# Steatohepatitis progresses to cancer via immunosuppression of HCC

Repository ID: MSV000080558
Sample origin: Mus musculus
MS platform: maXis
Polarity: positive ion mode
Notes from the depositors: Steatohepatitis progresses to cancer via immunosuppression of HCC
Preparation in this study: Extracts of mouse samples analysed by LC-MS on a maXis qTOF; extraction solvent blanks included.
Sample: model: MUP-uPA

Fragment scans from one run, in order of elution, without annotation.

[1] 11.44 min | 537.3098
strong (>30%): 537.314
medium (5-30%): 282.280 535.380
weak (<5%): 175.076 203.184 256.270 97.104 283.285 534.385 300.293 361.157 231.030 363.367 369.193

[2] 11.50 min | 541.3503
strong (>30%): 541.353
medium (5-30%): 234.084 539.365 539.393 282.285 235.093 539.310 101.075
weak (<5%): 538.312 387.256 203.133 246.146 316.246 383.214

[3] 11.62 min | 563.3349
strong (>30%): 563.337
medium (5-30%): 561.494 560.398 561.405 282.283 264.273 300.295 247.170
weak (<5%): 463.390 312.329 560.484 279.232 482.132 560.693

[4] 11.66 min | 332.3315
strong (>30%): 332.336 119.086
medium (5-30%): 153.025 218.788 162.910 226.885 284.108 261.086 240.268 91.055 308.903 330.240 196.861 212.232

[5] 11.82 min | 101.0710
strong (>30%): 101.071 100.077
medium (5-30%): 100.511

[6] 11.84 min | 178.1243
strong (>30%): 178.125
medium (5-30%): 119.051 135.928 91.058 144.982
weak (<5%): 171.954

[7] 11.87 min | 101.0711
strong (>30%): 101.071
weak (<5%): 83.087

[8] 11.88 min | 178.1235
strong (>30%): 178.125
medium (5-30%): 119.051 137.098 118.088 120.054

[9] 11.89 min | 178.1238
strong (>30%): 178.125
medium (5-30%): 119.049 120.053 172.953 161.109 152.089 160.089
weak (<5%): 162.072

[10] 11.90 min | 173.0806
strong (>30%): 173.082
medium (5-30%): 130.063 158.099 128.106

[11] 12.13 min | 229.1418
strong (>30%): 229.144
medium (5-30%): 204.970 186.983 181.982 193.168 154.065 199.122 120.973 199.022 144.079 168.074
weak (<5%): 136.980

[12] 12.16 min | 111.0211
strong (>30%): 97.008 98.006 88.006 106.015 109.017 100.016
medium (5-30%): 79.000 107.016

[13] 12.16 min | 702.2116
strong (>30%): 371.102 299.063 445.121 355.070 356.072 699.512 225.048 223.061 359.027 563.503 357.071 372.102 285.016
medium (5-30%): 373.101

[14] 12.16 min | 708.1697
strong (>30%): 708.166
medium (5-30%): 227.046 705.473 495.263 300.064 705.526 225.035 607.395 706.476 564.492 431.091 551.339 358.067 704.521

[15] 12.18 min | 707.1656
strong (>30%): 707.169
medium (5-30%): 373.102 299.062 704.514 564.508 663.453 703.508 371.105 705.512 432.092 224.063 227.049 447.126 445.125

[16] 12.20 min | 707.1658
strong (>30%): 707.167
medium (5-30%): 371.102 373.097 663.461 372.107 299.059 357.064 705.521 446.121 563.506 439.209 705.467 430.088 704.569

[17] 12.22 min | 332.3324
strong (>30%): 332.336
medium (5-30%): 91.054 119.087 240.267 134.093 264.931 308.879 117.071 180.908 308.211 209.128 330.336 231.101 259.922

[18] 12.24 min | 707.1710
strong (>30%): 707.168 447.125
medium (5-30%): 705.504 184.068 703.547 357.066 705.576 563.510 704.533 224.069 373.108 301.064 355.075 282.042

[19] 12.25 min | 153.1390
strong (>30%): 153.139
medium (5-30%): 152.081 152.116 153.104 153.042 153.063

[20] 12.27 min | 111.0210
strong (>30%): 97.011 106.014 89.001 109.021
medium (5-30%): 88.001 98.007

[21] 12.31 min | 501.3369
strong (>30%): 501.340
medium (5-30%): 499.365 470.492 175.037 327.299
weak (<5%): 321.228 479.009 164.025 193.122 434.302 196.118 226.951 307.267 365.102

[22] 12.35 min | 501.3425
strong (>30%): 501.338
medium (5-30%): 499.377 219.173 159.129
weak (<5%): 177.917 499.288 275.303 340.778 398.058 401.351 189.007 247.136 412.733 191.135

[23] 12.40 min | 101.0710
strong (>30%): 101.071
medium (5-30%): 97.987

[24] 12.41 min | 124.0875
strong (>30%): 124.087
weak (<5%): 83.060

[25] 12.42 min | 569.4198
strong (>30%): 569.417
medium (5-30%): 164.924 282.282 300.290 566.421 270.286 567.400 264.268 290.185 191.111 567.893 564.425 347.256 262.155

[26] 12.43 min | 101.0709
strong (>30%): 101.071
medium (5-30%): 98.009

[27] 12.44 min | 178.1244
strong (>30%): 178.127
medium (5-30%): 91.053 119.046 135.924 162.097 151.089 154.934 136.089 153.935 150.130 105.044 139.989

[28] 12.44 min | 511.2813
strong (>30%): 142.940
medium (5-30%): 511.279 319.255 160.956 509.591 282.289 197.121 508.597 508.532 509.388 111.112 176.065 459.329 509.367

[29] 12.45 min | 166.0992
strong (>30%): 166.100
medium (5-30%): 124.088 120.080 125.107 123.092

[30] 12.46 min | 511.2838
strong (>30%): 142.940
medium (5-30%): 508.583 160.952 319.263 279.233 511.289 509.360 144.937 227.172 373.183 175.039 339.294 93.061 277.187

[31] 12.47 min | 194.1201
strong (>30%): 194.118 135.045
medium (5-30%): 150.081 154.143 177.105 151.107 133.083

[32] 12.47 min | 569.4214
strong (>30%): 569.416
medium (5-30%): 567.442 567.400 282.292 302.226 300.284 549.465 536.528
weak (<5%): 283.318 511.378 554.522 312.319 223.042 257.238

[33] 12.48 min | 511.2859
strong (>30%): 142.939
medium (5-30%): 511.283 509.360 493.773 307.036 283.279 144.936 175.150 472.920 417.353 466.351 370.351 145.070 441.336

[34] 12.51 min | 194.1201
strong (>30%): 194.120
medium (5-30%): 151.944 135.043 137.090 151.977 176.123 153.105 178.056

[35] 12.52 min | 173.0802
strong (>30%): 173.080
medium (5-30%): 131.061 133.974 130.931 130.063 132.949 133.925

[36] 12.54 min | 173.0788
strong (>30%): 173.081
medium (5-30%): 145.098 151.974 128.111 156.108 137.959 114.058
weak (<5%): 130.063

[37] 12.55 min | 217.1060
strong (>30%): 217.106
medium (5-30%): 113.060 98.926 152.987 162.047 214.254 161.093 177.998
weak (<5%): 82.945 157.041 174.956 119.038 194.966 190.160

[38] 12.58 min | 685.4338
strong (>30%): 685.439
medium (5-30%): 683.530 682.544 651.440 669.506 682.488 159.016 626.481 683.377 97.101 95.088 177.130 109.105 112.091

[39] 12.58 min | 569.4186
strong (>30%): 569.422
medium (5-30%): 164.920 300.294 567.435 283.285 567.492 282.284 357.100 180.080
weak (<5%): 123.117 154.073 179.116 287.191 121.100

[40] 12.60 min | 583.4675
strong (>30%): 583.467 581.417 581.452
medium (5-30%): 282.281 562.502 121.105 319.269 226.964 525.351 305.255 581.892 163.075 556.467 219.100

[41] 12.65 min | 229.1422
strong (>30%): 229.142
medium (5-30%): 184.892 145.956 95.070 188.977
weak (<5%): 172.113 120.068 163.968 119.975

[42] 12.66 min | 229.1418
strong (>30%): 229.142
medium (5-30%): 184.888 162.050 163.961 103.095 164.084 195.090 190.111 136.097 145.953 147.957 101.964
weak (<5%): 186.974

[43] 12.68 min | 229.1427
strong (>30%): 229.142
medium (5-30%): 189.114 160.097 186.981 163.965 174.991
weak (<5%): 182.895

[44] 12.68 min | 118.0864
strong (>30%): 118.088
medium (5-30%): 117.977

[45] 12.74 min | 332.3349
strong (>30%): 332.332 119.086
medium (5-30%): 212.241 317.234 118.972 120.082 300.186 139.115 227.206 91.052 241.273 308.911 286.882 160.016

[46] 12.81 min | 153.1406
strong (>30%): 153.139
weak (<5%): 108.081 137.075

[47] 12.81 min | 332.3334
strong (>30%): 332.333
medium (5-30%): 240.277 180.949 313.187 290.193 162.906 319.246 174.040 147.110 139.073 147.089 151.128 207.127 330.336

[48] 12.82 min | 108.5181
strong (>30%): 97.009

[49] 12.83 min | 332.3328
strong (>30%): 332.335
medium (5-30%): 240.269 119.089 91.057 285.167 212.244 330.218 330.304 235.093 236.105 201.021 267.949 119.072 122.083

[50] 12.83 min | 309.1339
strong (>30%): 309.132
medium (5-30%): 248.141 307.158 174.941 151.019 190.018 204.888 182.895 275.097 123.119 176.065

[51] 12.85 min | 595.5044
strong (>30%): 595.506 142.940 511.283
medium (5-30%): 593.494 513.288 529.297 318.216
weak (<5%): 189.129 473.378 512.280 131.083 228.184 293.793 412.114

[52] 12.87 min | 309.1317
strong (>30%): 309.131
medium (5-30%): 139.077 123.044 307.146 264.098 232.160 162.990 288.856

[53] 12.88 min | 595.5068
strong (>30%): 595.505
medium (5-30%): 142.941 593.487 511.291 512.291 314.298 191.109
weak (<5%): 340.370 514.290 153.102 592.412 513.297 529.283 217.199

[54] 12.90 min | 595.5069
strong (>30%): 595.506
medium (5-30%): 511.278 593.479 142.938 529.291
weak (<5%): 322.180 559.367 140.110 144.944 280.248 592.363 284.303 180.189 404.204

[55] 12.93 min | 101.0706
strong (>30%): 101.071 100.075
weak (<5%): 101.031

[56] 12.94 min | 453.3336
strong (>30%): 453.328 187.038
medium (5-30%): 188.045 185.092 216.917 158.965 298.127 382.367 301.089 405.837
weak (<5%): 133.895 451.395 205.049 430.366

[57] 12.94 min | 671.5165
strong (>30%): 671.518 669.505
medium (5-30%): 669.398 669.430 297.966
weak (<5%): 611.909 668.510 111.022 80.947 329.262 369.362 518.417 81.069 268.281

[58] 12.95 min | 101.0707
strong (>30%): 101.071 100.075
medium (5-30%): 101.045
weak (<5%): 100.503 100.704

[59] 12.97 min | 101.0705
strong (>30%): 101.070
medium (5-30%): 98.008

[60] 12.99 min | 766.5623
strong (>30%): 480.272 498.294 184.071 462.267 764.585 317.208 763.555 463.278
medium (5-30%): 481.282 159.116 126.021 319.241 127.025 500.283
